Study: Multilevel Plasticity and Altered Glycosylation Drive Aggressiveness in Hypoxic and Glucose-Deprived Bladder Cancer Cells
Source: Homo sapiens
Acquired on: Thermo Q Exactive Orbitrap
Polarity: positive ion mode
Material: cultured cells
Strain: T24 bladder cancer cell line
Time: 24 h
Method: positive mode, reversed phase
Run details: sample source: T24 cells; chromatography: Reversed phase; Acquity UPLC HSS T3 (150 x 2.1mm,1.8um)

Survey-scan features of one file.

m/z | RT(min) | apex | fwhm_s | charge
559.489 | 8.76 | 5.8e4 | 12 | -
483.441 | 8.76 | 5.2e4 | 9 | -
378.087 | 8.78 | 2.8e5 | 9 | -
305.620 | 8.78 | 2.4e5 | 6 | -
134.060 | 8.78 | 2.4e5 | 9 | -
658.252 | 8.78 | 2.0e5 | 5 | -
675.542 | 8.78 | 1.8e5 | 90 | -
163.016 | 8.78 | 1.6e5 | 6 | -
307.138 | 8.78 | 1.4e5 | 6 | -
310.656 | 8.78 | 1.4e5 | 5 | -
172.052 | 8.78 | 1.3e5 | 6 | -
388.160 | 8.78 | 1.2e5 | 8 | -
625.284 | 8.78 | 1.2e5 | 5 | -
419.113 | 8.78 | 1.2e5 | 6 | -
284.166 | 8.78 | 1.1e5 | 20 | -
493.460 | 8.78 | 7.9e4 | 206 | -
744.551 | 8.78 | 6.6e4 | 125 | -
192.094 | 8.80 | 2.2e5 | 8 | -
207.571 | 8.80 | 1.9e5 | 6 | -
421.128 | 8.80 | 1.4e5 | 10 | -
747.571 | 8.80 | 7.0e4 | 8 | -
562.317 | 8.80 | 5.4e4 | 10 | -
154.123 | 8.80 | 5.2e4 | 14 | -
147.540 | 8.82 | 1.9e5 | 9 | -
511.506 | 8.82 | 6.0e4 | 12 | -
126.990 | 8.82 | 5.3e4 | 9 | -
509.491 | 8.85 | 7.2e4 | 139 | -
676.545 | 8.85 | 6.4e4 | 96 | -
105.070 | 8.85 | 5.8e4 | 99 | -
255.944 | 8.87 | 1.0e5 | 16 | -
336.128 | 8.87 | 7.1e4 | 32 | -
718.536 | 8.87 | 4.8e4 | 12 | -
153.033 | 8.89 | 7.4e4 | 20 | -
142.976 | 8.89 | 7.0e4 | 24 | -
152.036 | 8.89 | 6.5e4 | 19 | -
149.012 | 8.91 | 2.3e5 | 7 | -
136.017 | 8.91 | 1.2e5 | 52 | -
321.166 | 8.91 | 6.9e4 | 5 | -
574.534 | 8.91 | 4.0e4 | 12 | -
297.242 | 8.93 | 8.3e4 | 23 | -
